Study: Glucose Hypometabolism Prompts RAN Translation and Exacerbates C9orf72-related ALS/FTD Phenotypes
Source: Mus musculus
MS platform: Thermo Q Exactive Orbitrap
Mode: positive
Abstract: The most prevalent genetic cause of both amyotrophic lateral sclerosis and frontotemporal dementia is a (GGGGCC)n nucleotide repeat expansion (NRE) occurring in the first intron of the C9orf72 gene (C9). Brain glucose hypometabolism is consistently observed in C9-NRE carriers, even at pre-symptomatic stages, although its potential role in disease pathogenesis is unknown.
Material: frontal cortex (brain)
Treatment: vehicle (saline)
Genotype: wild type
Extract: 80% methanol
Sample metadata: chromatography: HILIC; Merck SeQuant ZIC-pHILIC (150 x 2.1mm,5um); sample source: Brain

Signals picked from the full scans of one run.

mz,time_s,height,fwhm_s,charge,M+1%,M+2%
107.966,519,8.4e4,14,-,-,-
120.080,519,6.0e4,51,-,-,-
124.075,520,3.8e5,10,-,-,-
421.199,520,9.1e4,13,-,-,-
139.017,520,8.3e4,23,-,-,-
225.028,520,4.3e4,13,-,-,-
104.135,521,1.0e5,9,-,-,-
118.065,521,5.8e4,11,-,-,-
104.087,521,3.7e4,10,-,-,-
89.071,521,3.6e4,46,-,-,-
226.044,522,1.6e5,11,-,-,-
144.101,522,1.3e5,11,-,-,-
217.154,522,1.3e5,9,-,-,-
443.181,522,1.1e5,13,-,-,-
157.097,522,5.0e4,35,-,-,-
261.143,522,4.7e4,8,-,-,-
148.993,522,4.5e4,8,-,-,-
304.007,522,3.1e4,31,-,-,-
305.097,522,3.1e4,5,-,-,-
97.039,522,3.0e4,44,-,-,-
165.054,524,3.1e5,14,1,11,-
147.117,524,2.1e5,11,-,-,-
208.074,524,8.2e4,20,-,-,-
147.043,524,8.0e4,10,-,-,-
199.038,524,8.0e4,45,-,-,-
122.071,524,7.6e4,13,-,-,-
106.045,524,5.5e4,42,-,-,-
149.117,524,5.4e4,21,-,-,-
144.047,524,4.5e4,13,-,-,-
149.128,524,3.9e4,4,-,-,-
208.990,524,3.3e4,45,-,-,-
146.111,524,3.1e4,11,-,-,-
76.039,524,3.1e4,13,-,-,-
235.080,524,2.4e4,8,-,-,-
172.060,524,2.4e4,15,-,-,-
105.104,525,3.4e5,6,-,-,-
200.022,525,1.6e5,117,-,-,-
123.043,525,1.2e5,13,-,-,-
150.112,525,1.1e5,14,-,-,-
223.057,525,1.0e5,33,-,-,-
143.081,525,9.9e4,19,-,-,-
223.107,525,8.4e4,9,-,-,-
145.133,525,8.2e4,19,-,-,-
119.049,525,8.0e4,13,-,-,-
226.090,525,5.2e4,18,-,-,-
157.133,525,3.6e4,52,-,-,-
161.107,525,3.5e4,24,-,-,-
164.070,525,3.4e4,22,-,-,-
280.048,525,3.3e4,8,-,-,-
240.064,525,2.8e4,35,-,-,-
537.164,525,2.6e4,42,-,-,-
343.056,525,2.6e4,5,-,-,-
201.086,525,2.4e4,40,-,-,-
144.065,526,2.4e5,8,1,8,-
194.113,526,8.6e4,12,-,-,-
257.123,526,4.7e4,15,-,-,-
156.101,526,4.0e4,14,-,-,-
227.069,526,3.3e4,13,-,-,-
196.132,526,3.0e4,14,-,-,-
180.978,526,2.8e4,9,-,-,-
670.354,526,2.8e4,8,-,-,-
124.024,526,2.4e4,22,-,-,-
241.049,527,3.7e5,133,1,9,-
116.107,527,3.3e5,20,1,7,-
227.085,527,1.1e5,31,-,-,-
207.077,527,4.9e4,15,-,-,-
183.073,527,4.8e4,9,-,-,-
329.004,527,3.7e4,24,-,-,-
111.091,527,3.3e4,40,-,-,-
186.995,527,3.3e4,40,-,-,-
143.117,527,3.1e4,44,-,-,-
174.095,527,3.0e4,10,-,-,-
165.136,527,3.0e4,40,-,-,-
308.047,527,3.0e4,10,-,-,-
224.087,527,2.9e4,23,-,-,-
415.116,527,2.8e4,13,-,-,-
392.286,527,2.4e4,50,-,-,-
246.144,527,2.2e4,14,-,-,-
304.174,529,1.6e5,13,-,-,-
357.212,529,5.6e4,15,-,-,-
244.093,529,5.5e4,13,-,-,-
153.102,529,3.1e4,31,-,-,-
267.106,529,3.0e4,13,-,-,-
101.115,529,2.7e4,18,-,-,-
216.160,529,2.6e4,41,-,-,-
127.061,529,2.6e4,10,-,-,-
146.165,530,2.3e5,39,-,-,-
128.953,530,2.0e5,90,-,-,-
222.004,530,1.8e5,85,-,-,-
129.102,530,6.5e4,44,-,-,-
206.027,530,5.7e4,44,-,-,-
140.037,530,4.3e4,10,-,-,-
120.102,530,4.1e4,17,-,-,-
179.994,530,2.9e4,40,-,-,-
145.122,530,2.2e4,10,-,-,-
244.057,530,2.2e4,9,-,-,-
160.180,530,2.1e4,15,-,-,-
173.091,531,3.1e5,14,-,-,-
144.927,531,5.6e4,71,-,-,-
248.112,531,5.2e4,14,-,-,-
112.039,531,5.1e4,21,-,-,-
131.117,531,3.6e4,40,-,-,-
187.180,531,2.4e4,35,-,-,-
270.063,531,2.3e4,14,-,-,-
162.008,531,2.1e4,31,-,-,-
100.112,533,3.2e5,21,-,-,-
224.063,533,2.1e5,12,-,-,-
198.112,533,1.6e5,51,1,15,-
202.081,533,8.8e4,10,-,-,-
204.122,533,7.0e4,40,-,-,-
333.167,533,2.5e4,9,-,-,-
186.075,533,2.2e4,8,-,-,-
165.102,533,2.2e4,37,-,-,-
316.079,533,2.1e4,41,-,-,-
180.101,534,1.0e5,27,-,-,-
154.026,534,8.4e4,9,-,-,-
206.102,534,6.7e4,15,-,-,-
184.107,534,5.7e4,19,-,-,-
352.122,534,5.4e4,10,-,-,-
97.076,534,5.2e4,55,-,-,-
126.066,534,3.7e4,41,-,-,-
334.973,534,3.4e4,10,-,-,-
130.122,534,3.3e4,36,-,-,-
137.107,534,3.2e4,42,-,-,-
118.081,534,3.1e4,13,-,-,-
229.154,534,2.7e4,17,-,-,-
188.127,534,2.6e4,26,-,-,-
205.104,534,2.4e4,30,-,-,-
240.037,534,2.3e4,6,-,-,-
224.112,535,2.4e5,15,1,9,-
112.999,535,1.9e5,9,-,-,-
231.000,535,1.8e5,10,-,-,-
209.018,535,1.4e5,10,-,-,-
141.102,535,6.9e4,30,-,-,-
227.113,535,5.5e4,14,-,-,-
201.097,535,5.1e4,10,-,-,-
151.086,535,4.9e4,44,-,-,-
121.039,535,4.4e4,10,-,-,-
184.071,535,3.6e4,12,-,-,-
201.038,535,2.9e4,10,-,-,-
312.991,535,2.7e4,10,-,-,-
87.093,535,2.7e4,17,-,-,-
163.082,535,2.6e4,10,-,-,-
107.049,535,2.5e4,17,-,-,-
291.008,535,2.4e4,8,-,-,-
75.100,535,2.3e4,51,-,-,-
148.039,535,2.2e4,12,-,-,-
213.159,535,2.1e4,35,-,-,-
100.075,536,1.7e5,62,-,-,-
153.065,536,3.9e4,41,-,-,-
171.089,536,3.5e4,12,-,-,-
246.973,536,2.8e4,8,-,-,-
103.050,536,2.1e4,6,-,-,-
178.107,536,2.1e4,10,-,-,-
244.128,538,3.0e5,14,1,12,-
213.122,538,6.0e4,40,-,-,-
87.044,538,4.9e4,27,-,-,-
127.122,538,4.7e4,17,-,-,-
79.989,538,3.2e4,41,-,-,-
172.132,538,3.2e4,41,-,-,-
197.089,539,1.7e5,12,-,-,-
168.122,539,7.0e4,49,-,-,-
185.114,539,5.6e4,45,-,-,-
173.078,539,4.5e4,35,-,-,-
230.113,539,4.1e4,12,-,-,-
213.063,539,2.2e4,8,-,-,-
277.088,540,8.8e4,12,-,-,-
294.143,540,6.1e4,13,-,-,-
86.093,540,5.2e4,14,-,-,-
117.065,540,4.4e4,35,-,-,-
187.107,540,3.0e4,44,-,-,-
147.091,540,2.8e4,27,-,-,-
127.060,540,2.5e4,16,-,-,-
218.113,542,9.2e4,17,-,-,-
296.095,542,7.5e4,12,-,-,-
340.197,542,6.3e4,13,-,-,-
112.075,542,4.6e4,49,-,-,-
162.087,542,3.4e4,10,-,-,-
406.130,542,3.4e4,14,-,-,-
274.113,542,2.2e4,9,-,-,-
179.048,542,2.2e4,32,-,-,-
154.049,542,2.2e4,40,-,-,-
176.128,543,2.7e5,12,1,10,-
207.123,543,1.3e5,48,1,12,-
122.060,543,8.8e4,25,-,-,-
177.086,543,6.9e4,13,-,-,-
155.053,543,4.4e4,40,-,-,-
231.133,543,4.2e4,28,-,-,-
152.081,543,3.0e4,50,-,-,-
200.102,543,2.5e4,10,-,-,-
230.230,543,2.1e4,30,-,-,-
205.068,544,2.1e5,12,-,-,-
170.969,544,1.4e5,13,-,-,-
155.081,544,7.0e4,44,-,-,-
177.142,544,5.0e4,25,-,-,-
338.181,544,4.6e4,14,-,-,-
211.996,544,4.5e4,12,-,-,-
270.147,544,3.5e4,36,-,-,-
174.112,544,3.2e4,31,-,-,-
185.091,544,2.8e4,40,-,-,-
